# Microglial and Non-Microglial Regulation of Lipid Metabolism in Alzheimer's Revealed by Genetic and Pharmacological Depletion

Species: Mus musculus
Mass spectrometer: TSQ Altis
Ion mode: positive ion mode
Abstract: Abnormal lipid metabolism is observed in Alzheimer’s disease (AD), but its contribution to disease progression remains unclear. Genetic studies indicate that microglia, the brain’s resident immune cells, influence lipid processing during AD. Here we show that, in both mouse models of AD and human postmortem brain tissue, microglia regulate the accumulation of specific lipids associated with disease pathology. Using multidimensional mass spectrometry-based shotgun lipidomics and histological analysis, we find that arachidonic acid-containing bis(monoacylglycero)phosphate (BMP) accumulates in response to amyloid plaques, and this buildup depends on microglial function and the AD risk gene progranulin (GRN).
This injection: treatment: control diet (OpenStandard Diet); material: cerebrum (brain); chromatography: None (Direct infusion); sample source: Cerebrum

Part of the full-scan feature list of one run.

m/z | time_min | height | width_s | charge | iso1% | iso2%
940.4 | 6.17 | 2.9e5 | 20 | - | - | -
727.2 | 6.17 | 2.4e5 | 7 | - | - | -
885.1 | 6.17 | 2.4e5 | 9 | - | - | -
730.7 | 6.19 | 4.6e5 | 28 | - | - | -
969.8 | 6.19 | 3.6e5 | 30 | - | - | -
924.9 | 6.19 | 3.3e5 | 15 | - | - | -
924.0 | 6.19 | 2.9e5 | 17 | - | - | -
984.6 | 6.19 | 2.6e5 | 24 | - | - | -
897.7 | 6.20 | 4.6e5 | 54 | - | - | -
920.8 | 6.20 | 4.4e5 | 10 | - | - | -
920.3 | 6.20 | 3.6e5 | 14 | - | - | -
684.5 | 6.20 | 3.4e5 | 6 | - | - | -
951.4 | 6.20 | 2.7e5 | 11 | 1 | 85 | -
926.8 | 6.20 | 2.6e5 | 23 | - | - | -
947.0 | 6.21 | 3.8e5 | 17 | 1 | 70 | -
873.1 | 6.21 | 3.2e5 | 12 | - | - | -
944.3 | 6.21 | 2.9e5 | 13 | - | - | -
981.7 | 6.21 | 2.7e5 | 44 | - | - | -
966.7 | 6.21 | 2.3e5 | 20 | - | - | -
878.1 | 6.21 | 2.2e5 | 6 | - | - | -
700.6 | 6.23 | 1.1e6 | 6 | - | - | -
884.6 | 6.23 | 3.2e5 | 38 | - | - | -
970.9 | 6.23 | 2.7e5 | 16 | - | - | -
702.6 | 6.23 | 2.5e5 | 10 | - | - | -
878.9 | 6.23 | 2.4e5 | 4 | - | - | -
955.3 | 6.23 | 2.2e5 | 12 | - | - | -
621.9 | 6.24 | 3.5e5 | 8 | - | - | -
843.9 | 6.24 | 3.2e5 | 11 | - | - | -
946.1 | 6.24 | 2.8e5 | 6 | - | - | -
620.5 | 6.24 | 2.5e5 | 30 | - | - | -
929.1 | 6.24 | 2.4e5 | 21 | - | - | -
888.7 | 6.25 | 6.5e5 | 4 | - | - | -
623.4 | 6.25 | 6.2e5 | 3 | 1 | 42 | -
622.4 | 6.25 | 3.9e5 | 4 | - | - | -
710.3 | 6.25 | 3.8e5 | 7 | - | - | -
663.5 | 6.25 | 2.6e5 | 16 | - | - | -
999.4 | 6.25 | 2.4e5 | 21 | - | - | -
974.6 | 6.25 | 2.2e5 | 10 | - | - | -
869.7 | 6.27 | 5.7e5 | 5 | 1 | 74 | -
990.4 | 6.27 | 2.8e5 | 20 | - | - | -
894.6 | 6.28 | 4.7e5 | 4 | 1 | 59 | -
922.6 | 6.28 | 2.7e5 | 26 | - | - | -
864.1 | 6.28 | 2.5e5 | 16 | - | - | -
981.0 | 6.28 | 2.4e5 | 18 | - | - | -
907.4 | 6.28 | 2.4e5 | 34 | - | - | -
892.5 | 6.29 | 3.7e5 | 31 | - | - | -
665.4 | 6.29 | 2.9e5 | 21 | - | - | -
657.3 | 6.31 | 5.3e5 | 6 | - | - | -
656.5 | 6.31 | 3.9e5 | 4 | - | - | -
942.3 | 6.31 | 3.2e5 | 10 | - | - | -
903.6 | 6.31 | 3.1e5 | 14 | - | - | -
936.5 | 6.31 | 2.6e5 | 19 | - | - | -
995.2 | 6.31 | 2.6e5 | 10 | - | - | -
927.3 | 6.31 | 2.5e5 | 11 | - | - | -
954.8 | 6.31 | 2.4e5 | 34 | - | - | -
932.9 | 6.31 | 2.3e5 | 17 | - | - | -
876.2 | 6.32 | 2.8e5 | 3 | - | - | -
856.1 | 6.32 | 2.8e5 | 10 | - | - | -
713.8 | 6.32 | 2.8e5 | 13 | - | - | -
685.6 | 6.32 | 2.7e5 | 347 | - | - | -
926.3 | 6.32 | 2.6e5 | 6 | - | - | -
672.4 | 6.32 | 2.4e5 | 10 | - | - | -
896.9 | 6.33 | 4.6e5 | 6 | 1 | 46 | -
971.6 | 6.33 | 2.8e5 | 9 | - | - | -
923.5 | 6.33 | 2.8e5 | 37 | - | - | -
982.5 | 6.33 | 2.7e5 | 54 | 1 | 89 | -
703.7 | 6.33 | 2.7e5 | 6 | - | - | -
612.5 | 6.33 | 2.6e5 | 14 | - | - | -
611.7 | 6.33 | 2.4e5 | 12 | - | - | -
648.5 | 6.33 | 2.4e5 | 25 | - | - | -
961.6 | 6.33 | 2.3e5 | 11 | - | - | -
869.2 | 6.33 | 2.2e5 | 7 | - | - | -
675.2 | 6.35 | 3.6e5 | 11 | - | - | -
916.0 | 6.35 | 2.8e5 | 6 | - | - | -
889.4 | 6.35 | 2.5e5 | 18 | - | - | -
667.3 | 6.36 | 5.3e5 | 6 | 1 | 61 | -
826.3 | 6.36 | 3.2e5 | 23 | - | - | -
691.1 | 6.36 | 3.1e5 | 18 | - | - | -
970.6 | 6.36 | 2.6e5 | 9 | - | - | -
635.5 | 6.36 | 2.4e5 | 20 | - | - | -
730.5 | 6.37 | 4.3e5 | 30 | - | - | -
899.8 | 6.37 | 4.2e5 | 6 | - | - | -
906.6 | 6.37 | 3.3e5 | 47 | - | - | -
905.8 | 6.37 | 3.1e5 | 26 | - | - | -
843.2 | 6.37 | 3.0e5 | 11 | - | - | -
868.4 | 6.37 | 2.2e5 | 16 | - | - | -
866.8 | 6.39 | 5.0e5 | 4 | - | - | -
711.1 | 6.39 | 4.3e5 | 8 | - | - | -
984.6 | 6.39 | 2.9e5 | 23 | - | - | -
651.7 | 6.40 | 3.9e5 | 6 | - | - | -
938.8 | 6.40 | 3.7e5 | 7 | - | - | -
939.6 | 6.40 | 3.6e5 | 4 | 1 | 69 | -
652.6 | 6.40 | 3.3e5 | 14 | - | - | -
957.7 | 6.40 | 3.0e5 | 54 | - | - | -
944.0 | 6.40 | 2.6e5 | 6 | - | - | -
917.6 | 6.41 | 4.9e5 | 8 | - | - | -
676.5 | 6.41 | 4.7e5 | 4 | - | - | -
973.6 | 6.41 | 2.9e5 | 9 | - | - | -
919.7 | 6.41 | 2.7e5 | 29 | - | - | -
956.5 | 6.41 | 2.6e5 | 12 | - | - | -
